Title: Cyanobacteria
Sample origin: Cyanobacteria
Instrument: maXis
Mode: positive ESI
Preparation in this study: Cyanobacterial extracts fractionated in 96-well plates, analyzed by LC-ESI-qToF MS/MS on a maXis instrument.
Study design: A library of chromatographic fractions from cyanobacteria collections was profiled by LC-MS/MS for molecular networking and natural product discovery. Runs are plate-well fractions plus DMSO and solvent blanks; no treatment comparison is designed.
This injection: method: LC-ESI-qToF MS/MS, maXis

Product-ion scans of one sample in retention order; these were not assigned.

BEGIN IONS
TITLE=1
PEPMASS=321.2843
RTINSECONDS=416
98.931 326
103.048 333
129.025 360
131.081 266
136.061 333
149.104 306
167.913 300
199.128 326
208.939 320
214.012 340
217.127 280
221.113 999
226.954 280
235.128 326
259.235 286
287.251 280
296.917 380
305.194 313
305.244 586
312.012 360
318.908 300
319.222 653
END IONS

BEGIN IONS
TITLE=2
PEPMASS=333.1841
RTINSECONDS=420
76.081 172
142.114 186
162.975 155
167.070 186
202.069 159
204.077 231
208.083 172
217.085 999
219.875 159
220.934 200
223.091 155
229.089 162
255.093 224
273.967 172
304.116 289
306.129 245
315.135 162
316.110 403
317.124 245
318.117 238
331.129 589
331.353 162
END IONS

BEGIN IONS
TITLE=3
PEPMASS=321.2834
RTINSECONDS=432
111.045 465
147.115 500
149.084 613
182.090 477
200.113 715
209.114 647
213.954 568
215.082 477
226.280 545
226.954 465
234.899 601
249.152 500
256.898 556
279.210 534
280.105 693
299.216 556
300.202 511
300.944 511
305.254 431
306.131 443
319.220 999
319.263 511
END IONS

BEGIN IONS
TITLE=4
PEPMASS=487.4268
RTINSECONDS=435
149.060 676
226.951 553
240.051 584
277.175 692
280.889 569
289.140 584
296.853 553
318.109 553
328.227 830
353.049 799
357.163 953
382.893 999
387.780 599
401.156 615
412.043 630
418.878 538
433.251 738
442.185 646
451.966 630
463.256 753
467.261 584
485.298 553
END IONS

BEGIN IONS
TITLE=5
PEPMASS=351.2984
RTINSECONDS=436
57.024 494
114.126 424
126.125 434
133.099 464
135.078 565
233.158 434
240.230 424
256.886 454
257.119 464
261.144 858
261.181 474
262.155 424
281.212 545
282.031 444
302.364 424
303.175 504
310.176 474
315.806 484
331.204 434
333.240 615
341.181 484
349.178 999
END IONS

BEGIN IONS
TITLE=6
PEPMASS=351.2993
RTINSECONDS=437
142.116 269
179.986 287
181.015 350
208.169 262
221.140 287
226.167 250
232.032 281
233.156 331
239.205 262
240.178 256
247.096 281
261.146 999
282.901 250
293.744 306
296.329 281
300.904 319
304.674 287
333.142 237
333.236 287
349.186 793
349.228 562
349.391 237
END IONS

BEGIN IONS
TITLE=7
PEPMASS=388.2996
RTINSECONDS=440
148.110 773
149.024 725
194.112 580
200.852 999
229.076 596
235.131 580
276.110 564
290.903 789
305.251 693
332.212 612
353.180 660
374.301 660
386.355 918
END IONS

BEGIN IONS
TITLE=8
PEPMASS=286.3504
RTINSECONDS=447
60.944 319
73.083 370
105.064 439
140.887 362
152.162 344
155.107 370
173.123 456
197.053 517
220.933 999
229.085 327
229.217 405
238.942 344
239.077 517
243.153 370
246.101 491
247.229 465
267.167 422
268.294 379
272.996 327
284.292 939
284.325 344
END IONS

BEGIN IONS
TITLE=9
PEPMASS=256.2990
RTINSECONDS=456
79.110 892
114.089 838
121.100 713
128.948 767
133.098 767
175.925 803
178.091 642
189.155 803
189.832 749
214.851 624
224.081 821
225.257 731
226.810 999
233.059 749
238.192 696
END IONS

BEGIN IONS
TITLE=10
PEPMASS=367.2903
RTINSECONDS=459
172.124 331
215.041 338
232.935 308
259.854 316
276.082 375
279.053 375
289.864 338
302.152 404
309.121 367
310.125 433
320.823 397
320.908 426
321.222 411
327.224 323
332.658 360
338.115 999
342.177 411
342.420 323
343.935 323
346.172 308
360.393 382
365.228 353
END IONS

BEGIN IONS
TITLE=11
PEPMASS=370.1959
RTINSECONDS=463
103.931 80
177.073 71
208.088 74
209.010 79
231.150 80
258.284 76
280.101 80
288.034 72
295.093 151
308.094 74
309.108 74
310.121 925
311.123 447
314.092 80
325.208 76
338.118 999
339.117 430
340.119 85
342.108 98
347.740 74
368.172 72
368.304 98
END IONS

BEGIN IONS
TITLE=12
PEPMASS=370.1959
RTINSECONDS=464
105.074 68
109.024 64
135.062 65
167.892 64
218.101 119
232.070 68
233.884 73
241.008 76
249.230 69
271.109 65
289.800 73
292.109 62
295.096 98
295.167 70
304.690 73
310.124 709
311.126 370
311.226 70
312.127 171
338.114 999
339.117 294
340.129 70
END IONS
